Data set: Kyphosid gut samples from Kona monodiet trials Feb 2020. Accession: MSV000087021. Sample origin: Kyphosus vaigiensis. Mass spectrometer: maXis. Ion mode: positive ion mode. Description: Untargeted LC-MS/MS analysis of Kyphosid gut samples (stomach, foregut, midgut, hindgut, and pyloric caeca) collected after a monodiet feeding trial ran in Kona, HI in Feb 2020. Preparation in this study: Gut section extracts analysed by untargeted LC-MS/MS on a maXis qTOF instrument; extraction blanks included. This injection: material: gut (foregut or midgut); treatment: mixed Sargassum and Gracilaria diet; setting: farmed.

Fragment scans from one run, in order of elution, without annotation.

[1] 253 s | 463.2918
strong (>30%): 86.0873 120.0734 184.0697 199.1774
medium (5-30%): 87.0915 104.0994 110.0616 121.0775 124.9940 129.0964 136.0688 159.0871 187.1405 188.0660 188.1423 200.1795 215.1378 227.1721 233.1625 237.1223 261.1558 461.2331
weak (<5%): 173.1251 228.1769 238.1250

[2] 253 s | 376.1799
strong (>30%): 132.0057 314.1404
medium (5-30%): 85.9973 86.0868 107.0787 110.0635 112.0140 113.0652 119.0780 120.0747 129.0965 146.0214 158.0229 159.0876 160.0175 165.0876 173.1299 175.1133 193.1179 201.1208 210.1457 250.1259 268.1342 296.1284 315.1434 316.1387 340.1564 358.1677

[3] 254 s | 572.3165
strong (>30%): 86.0873 130.0436 147.0708 150.0519 155.0773 171.1088 185.1614 187.1411 197.1249 201.1194 213.1560 215.1369 229.1515 243.1332 268.1662
medium (5-30%): 84.0343 102.0472 120.0736 136.0691 183.1449 199.1775 211.1411 227.1720 229.1158 260.1586 265.0829 284.1952 299.1715

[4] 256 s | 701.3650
strong (>30%): 86.0869 120.0592 129.0951 159.0863 186.0837 202.0808 228.1313 230.0745 243.1389 302.1474 359.1195 488.1641
medium (5-30%): 88.0303 102.0474 184.0689 185.0512 186.1218 200.1366 201.1192 213.0480 214.1167 215.1350 219.1307 284.1405 301.1315 333.1738 356.2310 601.2429

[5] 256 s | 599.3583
strong (>30%): 86.0871 199.1778 227.1723 284.1957 300.1184 385.2091 413.2036
medium (5-30%): 143.1127 159.0868 171.1069 185.0870 200.1801 201.1201 215.1362 228.1754 229.1173 229.1515 243.1329 258.1436 282.1068 285.1989 301.1221 316.1515 369.2856 389.2396 414.2065 498.2900 526.2872

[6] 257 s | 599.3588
strong (>30%): 86.0873 199.1771 227.1726 284.1954 300.1180 385.2092 413.2021
medium (5-30%): 143.1125 171.1094 185.0879 200.1795 201.1208 215.1367 228.1302 228.1758 243.1311 258.1425 276.1529 282.1075 285.1995 301.1222 369.2882 386.2135 389.2369 401.2209 414.2063 502.3215 526.2847

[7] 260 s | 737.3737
strong (>30%): 187.1405 215.1364 344.1810
medium (5-30%): 86.0873 120.0748 159.0866 166.0846 188.1435 197.1264 201.1199 216.1371 225.1182 229.1165 233.1644 235.1046 243.1325 261.1601 281.1125 340.1520 345.1845 358.1608 394.1922 429.2712 447.2364 457.2676 523.2426 572.2925 737.3715

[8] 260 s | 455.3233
strong (>30%): 86.0869 184.0701 185.1611 199.1776 213.1585 227.1734 229.1523 343.0930
medium (5-30%): 110.0642 116.0622 120.0738 129.0965 130.0437 136.0722 159.0873 170.0392 183.1090 185.0944 186.1656 200.1360 200.1802 201.1196 227.0970 230.1534 231.1697 244.1644 245.1852 297.0861

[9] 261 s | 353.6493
strong (>30%): 122.0542 297.1219
medium (5-30%): 84.0725 94.0566 108.0365 110.0625 120.0734 123.0610 124.0686 129.0958 136.0706 171.0858 175.0863 178.0821 180.0981 184.0688 195.0544 253.1323 269.1251 284.1102 285.1222 298.1262 299.1389 317.1582 330.1585 344.1736 345.1804 346.1905

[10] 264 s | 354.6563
strong (>30%): 94.0573 108.0359 122.0530 123.0607 124.0691 285.1243 297.1225 343.1643
medium (5-30%): 129.0965 136.0697 159.0874 178.0873 179.0912 180.0972 184.0723 193.0902 207.0874 211.1221 269.1275 270.1364 286.1301 299.1358 329.1491 330.1524 332.1758 333.1812 344.1701 346.1898

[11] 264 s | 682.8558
strong (>30%): 86.0872 136.0699 201.1197 229.1161
medium (5-30%): 120.0731 132.0956 137.0742 159.0857 183.1092 185.1241 199.1761 217.0796 227.1727 229.1524 230.1176 243.1338 251.1028 268.1388 279.0997 295.1644 312.1295 342.2005 658.3116
weak (<5%): 91.0454 215.1340 296.1652 536.2773

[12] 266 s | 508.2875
strong (>30%): 84.0356 86.0876 102.0471 120.0743 132.0953 186.0836 187.1407 197.1256 215.1366 243.1320 299.1693
medium (5-30%): 101.0621 110.0627 129.0956 143.1122 158.0883 159.0854 171.1104 188.1446 229.1516 244.1350 282.1433 327.1664 343.1945 383.1948 400.2227 410.2040 428.2167

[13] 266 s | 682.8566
strong (>30%): 136.0698
medium (5-30%): 86.0871 120.0743 132.0963 137.0730 183.1068 184.0671 185.1269 199.1813 201.1202 215.1343 229.1157 229.1506 249.1545 251.0995 295.1634 300.1537 342.2035 343.1644 496.2485 658.3137
weak (<5%): 159.0867 191.0764 200.1403 279.0953 296.1666 535.7756 622.0297

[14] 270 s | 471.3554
strong (>30%): 86.0874 184.0693 199.1788
medium (5-30%): 93.0618 104.0990 110.0644 120.0736 124.9935 129.0948 132.0049 159.0867 181.0876 185.0728 201.1203 227.1737 245.1830 286.1091 452.2471
weak (<5%): 84.0724 109.0951 121.0576 131.0783 166.0818 199.1126 200.1783 205.0943 228.1754 452.2091

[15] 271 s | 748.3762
strong (>30%): 86.0874 136.0708 229.1170
medium (5-30%): 87.0900 120.0740 137.0710 150.0521 159.0892 173.1234 184.0697 185.1254 199.1773 201.1199 215.1370 233.1650 244.1261 249.1577 263.1414 277.1568 300.1690 342.1998 535.7809 536.2795 603.3051 603.8107 617.3007 658.3105 729.3516

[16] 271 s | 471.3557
strong (>30%): 86.0874 184.0699 199.1777 227.1722
medium (5-30%): 87.0916 104.1002 109.0598 119.0776 120.0733 121.0586 124.9919 132.0097 136.0688 159.0724 167.0667 173.1242 174.0513 175.1083 187.0631 200.1798 201.1245 228.1019 228.1736 245.1840 248.0960 286.1115 313.1752 454.2257

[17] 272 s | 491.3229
strong (>30%): 120.0751 184.0695
medium (5-30%): 86.0865 104.0994 105.0614 110.0634 121.0750 129.0971 136.0698 147.0755 156.0748 159.0842 160.0700 166.0824 169.0992 175.0679 177.0883 179.0486 185.1602 213.1595 233.1625 243.1292 247.1434 279.1716 289.1398 309.1638 433.1584 488.2801

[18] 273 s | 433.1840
strong (>30%): 172.0382
medium (5-30%): 86.0874 105.0625 115.0443 120.0737 126.0298 129.0961 130.0568 132.0052 173.0385 174.0331 182.0215 183.0305 294.1494 339.1455
weak (<5%): 119.0797 159.0878 169.0157 173.1288 184.0718 213.9977 431.2176

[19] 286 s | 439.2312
strong (>30%): 439.2285
medium (5-30%): 84.0712 120.0742 123.0734 131.0814 184.0684 277.1398 286.1118 325.1205 423.2845 436.2373 437.2174
weak (<5%): 105.0630 109.0932 159.1118 327.1305

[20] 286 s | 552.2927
strong (>30%): 184.0696 552.2934
medium (5-30%): 104.0992 185.0732 534.2842

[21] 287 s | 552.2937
strong (>30%): 104.0990 184.0695
medium (5-30%): 185.0722 534.2840 552.2933
weak (<5%): 86.0872

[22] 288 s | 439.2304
strong (>30%): 439.2318
medium (5-30%): 84.0712 104.0995 110.0646 120.0743 161.0880 343.1658 437.2146 437.2482
weak (<5%): 421.2181

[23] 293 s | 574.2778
strong (>30%): 184.0697 574.2787
medium (5-30%): 104.1000 560.3373
weak (<5%): 86.0873 124.9933 558.3189

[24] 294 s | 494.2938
strong (>30%): 156.0275 201.1614 339.2697 371.2578
medium (5-30%): 86.0863 126.0156 133.0939 135.1105 138.0157 147.1105 149.1275 158.0869 159.1112 161.1274 163.1061 173.1267 175.1113 177.1215 189.1213 189.1587 215.1763 238.0706 321.2578 335.2344 353.2475 372.2619 457.3164 494.2948

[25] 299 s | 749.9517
strong (>30%): 464.2831 465.2866
medium (5-30%): 201.1611 208.0612 339.2680 466.2838
weak (<5%): 126.0154

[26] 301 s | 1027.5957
strong (>30%): 156.0272 464.2828 510.2880 511.2926 528.2990
medium (5-30%): 465.2863 486.2651 492.2798 512.2906 522.2856 523.2872 524.2889 529.3026 530.3005 544.2690 550.2791
weak (<5%): 487.2702 488.2663 504.2793 551.2845

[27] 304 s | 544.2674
strong (>30%): 542.2509 544.2658

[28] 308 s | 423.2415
strong (>30%): 423.2429
medium (5-30%): 421.2195
weak (<5%): 95.0775 104.9608 122.9720 129.0974 331.1992 349.2102 402.2627 405.2244 420.2502

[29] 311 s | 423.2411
strong (>30%): 184.0694 347.1915 420.2740 421.2253 423.2417
medium (5-30%): 104.9604 122.9727 348.1917 402.2624 403.2688

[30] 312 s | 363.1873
strong (>30%): 363.1867
medium (5-30%): 104.9598 122.9713 345.1768 346.1787
weak (<5%): 81.0598 83.0761 91.0460 93.0621 95.0771 97.0562 97.0929 100.9275 102.9443 107.0783 109.0956 121.0951 123.1122 135.1111 149.1260 162.0865 176.1022 184.0700 191.1255 317.2229

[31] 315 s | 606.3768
strong (>30%): 104.0991 184.0697 588.3658
medium (5-30%): 185.0723 589.3688 606.3745
weak (<5%): 331.2619 570.3553

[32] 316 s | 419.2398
strong (>30%): 347.1920 417.2242 419.2408
medium (5-30%): 104.9603 122.9710 131.0799 348.1956 399.2174 402.2655
weak (<5%): 95.0775 107.0442

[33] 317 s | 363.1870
strong (>30%): 345.1765 363.1868
medium (5-30%): 104.9606 122.9722
weak (<5%): 81.0583 83.0766 91.0466 105.0600 107.0793 119.0791 133.0959 135.1081 136.0658 137.0875 145.0949 176.1018

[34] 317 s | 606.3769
strong (>30%): 104.0992 184.0695 588.3654
medium (5-30%): 185.0738 331.2621 589.3688 606.3784
weak (<5%): 570.3553

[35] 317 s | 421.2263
strong (>30%): 347.1925 421.2280
medium (5-30%): 104.9591 122.9717 348.1951 419.2378
weak (<5%): 95.0775 102.9448 184.0673 418.2223

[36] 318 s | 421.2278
strong (>30%): 347.1925 419.2412 421.2283
medium (5-30%): 104.9604 122.9711 348.1945 418.2254
weak (<5%): 97.0910 183.0542 196.1640 293.1324 401.2238

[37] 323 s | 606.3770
strong (>30%): 104.0991 184.0694 588.3660
medium (5-30%): 185.0717 589.3698 606.3765

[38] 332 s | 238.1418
strong (>30%): 178.1185
medium (5-30%): 109.0575 119.0794 136.1063 148.0706 150.1218 179.1208 238.1416
weak (<5%): 137.0905

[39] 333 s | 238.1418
strong (>30%): 178.1185
medium (5-30%): 109.0568 136.1065 137.0902 148.0698 150.1215 179.1206 238.1408
weak (<5%): 108.0721 119.0783 121.0831

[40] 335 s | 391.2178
strong (>30%): 391.2180
medium (5-30%): 104.9596 122.9715 373.2070 374.2102
weak (<5%): 83.0766 91.0441 93.0603 95.0773 97.0556 97.0927 102.9439 107.0776 109.0954 111.0726 123.9754 129.0930 135.1112 139.1073 176.1029 177.1096 251.2359 329.2175 373.2715 389.2046 389.2297

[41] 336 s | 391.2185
strong (>30%): 391.2178
medium (5-30%): 104.9599 122.9718 373.2072
weak (<5%): 83.0758 93.0604 95.0765 97.0944 100.9290 102.9460 107.0764 109.0940 111.1091 121.0940 135.1117 153.1212 176.1016 374.2069 375.2106 389.2283

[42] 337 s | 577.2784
strong (>30%): 577.2789
medium (5-30%): 142.9331 184.0685 457.3305 575.2650
weak (<5%): 86.0855 104.0985 144.9273 160.9456 403.2496 458.3332 476.2755 521.2494 523.2445 574.2509

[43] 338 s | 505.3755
strong (>30%): 175.1142 487.3652 488.3675
medium (5-30%): 112.0792 116.0632 145.0950 158.0879 485.3535 489.3703 502.2284 505.3777
weak (<5%): 91.0468 130.0915 173.1290 229.1272 503.2340

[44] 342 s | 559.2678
strong (>30%): 559.2673
medium (5-30%): 142.9330 184.0695
weak (<5%): 104.0991 144.9290 542.3256

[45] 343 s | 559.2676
strong (>30%): 559.2676
medium (5-30%): 104.0992 142.9329 184.0701
weak (<5%): 86.0874 160.9430 458.3299 476.3429 542.3227 543.3312

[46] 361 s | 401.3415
strong (>30%): 161.1282 201.1603 215.1761 398.2399 399.2447 401.3427
medium (5-30%): 93.0615 95.0774 107.0781 109.0938 119.0789 121.0938 123.1098 133.0954 135.1101 145.0949 147.1113 149.1262 159.1116 173.1288 175.1435 187.1437 189.1602 203.1756 243.2093 255.2086 257.2238 303.2314

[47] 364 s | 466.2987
strong (>30%): 126.0153 184.0694
medium (5-30%): 86.0870 104.0995 107.0772 109.0927 121.0937 124.9929 133.0956 135.1104 147.1112 149.1286 161.1288 163.1429 177.1229 203.1763 208.0615 213.1607 285.2414 302.1395 323.2720 341.2823 342.2848 463.3017 463.3626 464.3071 464.3668 466.2977

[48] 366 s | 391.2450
strong (>30%): 391.2425
medium (5-30%): 104.9600 159.1136 389.2280

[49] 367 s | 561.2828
strong (>30%): 561.2831
medium (5-30%): 104.0989 142.9329 505.2328
weak (<5%): 86.0866 144.9290 146.9758 184.0699 359.2558 506.2350 559.2657

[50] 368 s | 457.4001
strong (>30%): 116.0638 398.3259 457.3998
medium (5-30%): 104.0995 112.0685 158.0766 184.0688 380.3158 381.3199 399.3291
weak (<5%): 86.0872 88.0672 111.1090 117.0657 124.9936 130.0806 147.1092 175.1143 217.1532 282.2776 334.3097 336.3249 400.3275 454.3277 455.3310

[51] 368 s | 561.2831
strong (>30%): 561.2828
medium (5-30%): 104.0988 142.9324 505.2334 506.2361 559.2672
weak (<5%): 86.0865 146.9770 160.9455 359.2574 381.2397
